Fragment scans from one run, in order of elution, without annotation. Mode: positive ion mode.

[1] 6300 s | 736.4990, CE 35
304.7117:31
364.8809:26
375.1964:25
443.2447:97
451.2451:38
498.6661:25
525.5931:36
539.4960:59
549.6849:36
553.6212:49
555.6049:36
603.7655:25
605.7454:28
663.4470:45
665.8199:27
677.4472:81
679.5924:45
691.6924:36
693.5569:39
705.5185:57
718.4080:31
719.7426:100

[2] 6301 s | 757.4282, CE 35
309.3213:10
447.4527:19
479.3004:9
491.3126:11
500.5796:9
501.4627:9
507.4164:100
533.9577:8
540.3892:11
555.6358:9
569.0278:17
609.5076:8
623.4755:9
627.1387:7
653.0233:9
663.6321:15
695.5768:9
699.9101:20
707.4671:9
725.3223:21
738.8365:30
739.7025:18

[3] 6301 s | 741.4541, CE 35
491.3370:100

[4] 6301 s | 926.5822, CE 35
507.4815:49
566.6887:30
587.6326:31
598.4743:29
615.4875:39
619.4186:38
711.1567:30
745.9050:51
795.8780:46
800.6339:35
811.6799:74
813.7515:43
825.8583:39
861.0486:37
865.7802:87
866.9368:39
868.0178:85
869.1042:43
879.8406:44
881.1630:36
907.8919:100
909.0227:80

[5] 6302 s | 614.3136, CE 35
197.0422:6
211.1833:27
277.8726:12
286.2444:15
309.1918:23
310.9630:11
335.1618:40
373.2650:8
387.2305:41
391.9326:12
430.3966:12
458.9557:24
470.3902:12
483.5874:30
501.2316:13
521.6358:8
538.4977:20
542.3814:13
557.2014:25
559.6819:4
595.4755:100
596.5325:44

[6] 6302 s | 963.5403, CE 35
411.0594:100
462.6970:22
541.2336:32
584.8859:12
602.5204:33
613.3812:12
667.7705:26
668.7236:26
783.5523:30
831.6912:17
832.8408:26
891.7172:24
945.8320:69

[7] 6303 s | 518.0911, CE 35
159.1523:14
178.8711:8
221.0780:27
249.9700:23
253.7708:6
264.2232:18
309.9275:10
320.0755:16
429.7717:12
477.0709:15
488.3078:38
489.0874:10
490.2996:44
500.4092:100
501.1393:67

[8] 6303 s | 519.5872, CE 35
251.2262:8
270.2385:13
281.1703:100
291.0936:8
298.9601:11
326.2583:10
391.3951:13
402.3779:9
415.2599:8
419.2214:9
437.4029:7
445.7609:24
459.4495:5
460.9036:12
461.8062:8
473.6999:6
483.3564:9
484.3901:8
487.4510:4
501.5087:21
503.0483:43
503.9829:4

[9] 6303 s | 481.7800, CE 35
189.1445:18
208.8732:17
224.1734:30
244.9304:18
271.1831:53
275.3265:21
309.0620:32
321.2907:28
329.9671:19
332.1993:27
348.4097:50
351.2347:18
381.3739:28
393.3059:57
409.2378:29
411.0041:51
440.2487:22
446.4665:72
453.4981:27
463.3171:61
464.3293:100
467.3672:39

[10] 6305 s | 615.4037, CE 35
197.0752:4
221.1935:16
223.2449:5
233.1429:6
283.2483:4
285.2975:8
286.2345:34
297.2293:4
311.3363:5
315.1901:4
377.2972:17
378.3074:4
387.2493:4
389.3896:7
407.3665:4
505.3856:6
509.4774:7
523.4678:100
557.3980:4
579.4908:8
596.7606:9
597.4857:33

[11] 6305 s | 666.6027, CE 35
278.3425:13
395.1776:29
396.6766:17
397.3846:20
461.8798:15
480.4031:11
482.3692:24
485.1479:15
519.2685:13
527.7540:20
560.2419:16
587.8889:11
592.2559:16
602.3337:12
607.9082:22
620.5121:14
628.5735:15
638.7004:10
646.2580:33
648.4203:100
650.2079:40
657.0299:19

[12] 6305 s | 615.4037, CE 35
197.1482:5
207.0842:7
221.1770:15
234.2508:5
251.2655:4
285.3210:5
286.2694:21
287.2647:11
297.1950:4
299.3375:6
311.2872:4
363.2849:4
377.4198:10
378.3574:6
389.3601:6
505.5548:7
523.4054:100
524.4871:30
557.4575:6
580.4077:4
597.4997:44
598.5207:15

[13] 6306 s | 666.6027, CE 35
307.2549:22
323.0795:21
371.0966:43
401.2150:24
445.1523:100
487.2492:34
519.0216:62
544.8781:27
587.1788:45
603.2946:29
623.3553:40
625.8300:35
626.6657:41
638.7296:44
646.1208:22
646.8922:28
649.6854:64
650.3806:72
651.1786:24
656.6454:32
657.9755:22
658.9726:29

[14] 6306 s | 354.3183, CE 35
267.0081:9
295.2617:8
313.1830:100
331.1007:52

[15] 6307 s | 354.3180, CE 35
267.1087:6
295.1671:6
313.1866:100
331.0768:47

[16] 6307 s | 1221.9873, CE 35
766.1137:5
778.0977:7
866.1090:4
878.0892:22
879.1472:4
890.1326:16
978.1165:24
979.1387:4
990.1453:51
991.1581:5
1090.0881:100
1091.0625:7

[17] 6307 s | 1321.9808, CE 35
766.1169:6
866.0201:4
878.1277:18
879.1365:3
966.0378:3
978.1227:27
979.1627:4
990.1395:34
1078.0679:23
1079.1069:4
1090.1337:63
1091.1125:5
1190.1213:100
1191.1864:7

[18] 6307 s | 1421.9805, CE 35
866.1854:7
878.1234:7
966.0759:7
978.1494:30
979.1432:5
1078.0487:33
1079.0854:5
1090.1987:62
1091.1685:3
1170.1467:3
1178.0654:18
1179.1581:3
1190.1404:92
1191.2102:5
1290.1134:100
1291.1299:8

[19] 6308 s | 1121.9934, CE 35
666.1028:6
678.1235:3
766.0927:6
778.0881:17
790.1294:6
878.0670:31
879.1375:8
890.1421:35
891.1271:4
970.0331:4
990.1284:100
991.1067:16

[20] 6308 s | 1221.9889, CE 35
766.0146:6
778.0902:9
866.0629:4
878.0790:19
879.1621:3
890.1653:14
978.0969:23
979.1180:5
990.0703:50
991.2002:3
1070.0839:4
1090.0757:100
1091.2340:8

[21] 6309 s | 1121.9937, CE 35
666.1864:4
678.1218:5
766.1471:5
778.1239:17
779.1554:3
790.1488:6
858.1636:3
878.1129:26
879.1123:8
890.1202:34
891.1223:5
970.0845:4
990.0920:100
991.1172:14

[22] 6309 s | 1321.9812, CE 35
766.0433:5
866.0520:7
878.1238:17
978.0983:28
979.1016:5
990.1166:31
1078.0609:24
1079.0688:5
1090.1277:72
1091.1154:4
1190.1241:100
1191.1943:7

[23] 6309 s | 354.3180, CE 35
295.1917:8
312.7473:31
313.3706:100
330.3890:5
331.0784:56

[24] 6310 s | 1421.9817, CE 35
766.1707:4
866.1624:9
878.1650:8
966.1101:6
978.0939:33
979.1658:4
1078.0468:35
1079.1813:6
1090.1044:63
1091.1820:4
1178.0448:18
1179.0485:3
1190.0740:97
1191.0161:6
1290.1057:100
1291.0334:9

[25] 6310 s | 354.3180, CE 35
295.1982:5
312.6588:10
313.3186:100
331.0126:47

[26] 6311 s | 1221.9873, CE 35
766.1385:5
778.2244:8
866.1490:4
878.1111:24
879.0817:3
890.1776:16
978.1055:22
979.2032:6
990.1477:45
991.2483:3
1090.0817:100
1091.0977:8

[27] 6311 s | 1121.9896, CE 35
666.1791:4
766.0726:5
778.0964:19
779.1132:5
790.1075:7
858.0961:4
878.1320:36
879.2526:7
890.0538:33
891.2552:6
970.1050:3
990.0869:100
991.1377:16

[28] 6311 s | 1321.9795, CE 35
766.0771:6
866.0743:7
878.0396:18
978.1760:27
979.2102:4
990.1443:34
1078.0718:21
1079.1199:4
1090.0823:64
1091.1534:5
1190.0718:100
1191.1078:8

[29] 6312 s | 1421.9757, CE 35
766.0855:3
866.1379:10
867.1006:3
878.0804:7
966.1019:4
978.1057:32
1078.1001:37
1079.1084:3
1090.0502:58
1091.0433:3
1170.1672:3
1178.1165:17
1190.1116:91
1191.1572:5
1290.1013:100
1291.0750:5

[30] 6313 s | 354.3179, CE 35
295.1912:6
313.1818:100
326.3402:3
331.0161:44
335.9640:4

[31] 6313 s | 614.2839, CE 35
526.0253:8
540.8762:8
547.9244:10
555.2309:13
557.0972:7
567.6076:15
568.3310:12
569.9398:20
571.0204:8
572.6633:100
573.7656:24
581.4551:8
586.6545:7
590.7093:18
591.6895:9
592.8870:7
593.9368:21
595.6352:39
596.5444:17
597.5673:15
598.8969:24
602.3171:8

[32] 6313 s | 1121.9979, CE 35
665.9932:6
678.0186:3
766.0858:4
778.1137:18
779.1548:6
790.1387:7
858.2430:5
878.0541:23
879.1562:7
890.0839:29
891.1150:4
970.1738:4
990.1278:100
991.0880:14

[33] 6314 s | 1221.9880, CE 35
666.1927:3
766.1160:5
778.0989:9
878.0742:22
879.1895:4
890.0258:15
978.0554:23
979.0546:4
990.1736:50
991.1628:4
1070.1467:6
1090.0887:100
1091.1976:15

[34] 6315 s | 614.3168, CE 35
532.3403:9
539.9060:18
560.0720:15
568.5161:12
569.6784:20
570.4650:17
572.5950:100
573.6537:45
584.0464:29
584.9832:15
586.9916:11
590.0938:27
590.8895:32
592.0025:14
593.5344:50
595.5975:50
596.4209:51
597.1241:28
598.6890:25
599.9487:23
602.0547:14
606.1882:14

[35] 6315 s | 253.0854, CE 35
129.0821:8
133.1415:7
143.0538:6
151.0465:67
152.1020:8
169.0910:5
171.1061:6
185.1330:5
197.0983:21
209.0719:9
211.9592:49
212.8527:11
223.2801:6
224.0981:21
225.1200:43
226.2107:7
229.9042:5
232.8069:9
234.9171:100
235.8769:7
237.1470:10
238.2161:18

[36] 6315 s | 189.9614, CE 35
148.9269:4
171.9158:100

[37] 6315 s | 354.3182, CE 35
229.2305:3
267.0045:4
295.1324:5
313.1844:100
314.0066:4
326.4045:10
331.1075:44
335.8560:16
336.9684:10
338.0198:3
339.1174:4

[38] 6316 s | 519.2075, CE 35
475.9404:4
477.8157:10
483.3392:9
501.2740:100
504.3414:6

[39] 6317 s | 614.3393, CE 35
466.4531:15
540.1949:17
551.8737:19
569.0448:22
569.8747:27
571.0010:15
572.6872:100
573.7484:36
578.2504:17
579.3261:20
584.4210:14
585.8096:16
586.9572:24
591.0267:25
593.5676:73
595.6656:100
596.5113:55
597.1301:19
598.6624:37
599.6518:36
601.7681:39
605.0806:19

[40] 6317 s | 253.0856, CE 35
129.0150:8
143.1603:5
150.9861:61
152.1392:5
159.1559:3
179.1782:4
183.0736:4
185.1661:7
197.1448:19
209.0676:13
210.1208:5
211.1103:6
211.9733:31
212.9402:5
223.9933:17
225.1178:32
229.8999:9
234.8403:100
235.9886:9
237.1976:7
238.1393:17
243.8132:6

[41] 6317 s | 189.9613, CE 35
148.8873:4
171.8686:100

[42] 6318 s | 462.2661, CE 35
191.0379:4
192.9088:25
194.0720:4
206.9978:17
208.1410:9
209.0240:8
225.0961:6
241.2096:5
295.3335:4
309.3786:5
319.3902:27
337.2763:100
376.8560:9
388.8907:6
406.8930:5
418.7740:19
420.7491:18
421.9443:7
436.0598:4
444.3268:11
444.9823:4
453.9988:4

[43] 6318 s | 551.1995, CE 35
355.2010:10
359.1835:4
426.3388:5
488.2280:4
490.2712:6
500.2875:3
505.3047:7
506.7935:10
507.8471:4
508.9346:10
509.5628:17
510.6583:6
514.2907:4
515.2812:31
518.3102:13
521.4368:8
523.4824:5
530.5729:4
531.3091:6
532.6373:23
533.3137:100
536.2459:23

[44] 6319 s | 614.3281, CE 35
485.4647:13
523.8085:12
525.9118:9
539.3522:9
540.9161:9
541.9700:12
548.6500:31
568.5588:23
571.0379:25
577.9459:20
584.3271:14
585.1026:11
589.3646:28
590.4547:24
593.3065:33
595.7018:100
596.9088:54
598.8815:16
599.7827:18
600.7211:10
604.8498:66
605.8901:24

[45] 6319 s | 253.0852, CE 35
129.0147:11
145.1042:5
150.9998:85
151.9903:6
157.0679:5
169.1501:6
185.0158:6
197.2026:15
207.1631:5
209.1001:14
210.0885:6
211.9604:16
213.0186:5
224.1270:15
225.0905:45
232.2860:7
234.9321:100
235.9978:7
237.0469:12
238.0824:17
239.2711:7
243.7267:6

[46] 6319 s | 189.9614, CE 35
148.8855:4
171.8800:100

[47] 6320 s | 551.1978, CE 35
355.3953:8
356.2499:4
359.1807:3
380.3968:3
424.0744:4
500.3923:4
503.4082:3
505.3290:6
506.8398:6
508.0285:5
508.8366:5
510.7459:3
515.2747:24
518.3420:7
521.1443:7
523.1627:8
527.7145:5
531.3624:4
532.4944:14
533.2293:100
534.0007:7
536.3347:25

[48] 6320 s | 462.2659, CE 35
192.9531:20
194.0956:6
207.0523:30
208.0960:7
209.0776:17
213.0095:5
319.3752:40
337.3649:100
358.9284:5
376.8694:15
388.8187:29
403.8862:4
406.0787:10
418.2531:8
418.9415:24
419.9246:4
420.8038:15
421.7057:12
436.7250:9
438.6823:6
440.1015:7
443.7946:15

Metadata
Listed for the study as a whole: Petroselinum crispum, blank sample
MS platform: LTQ-FT (Thermo Fisher Scientific)
This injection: treatment: cultivation shelf grown; organism: Petroselinum crispum; tissue: shoot
Project: LC-MS analysis of parsley
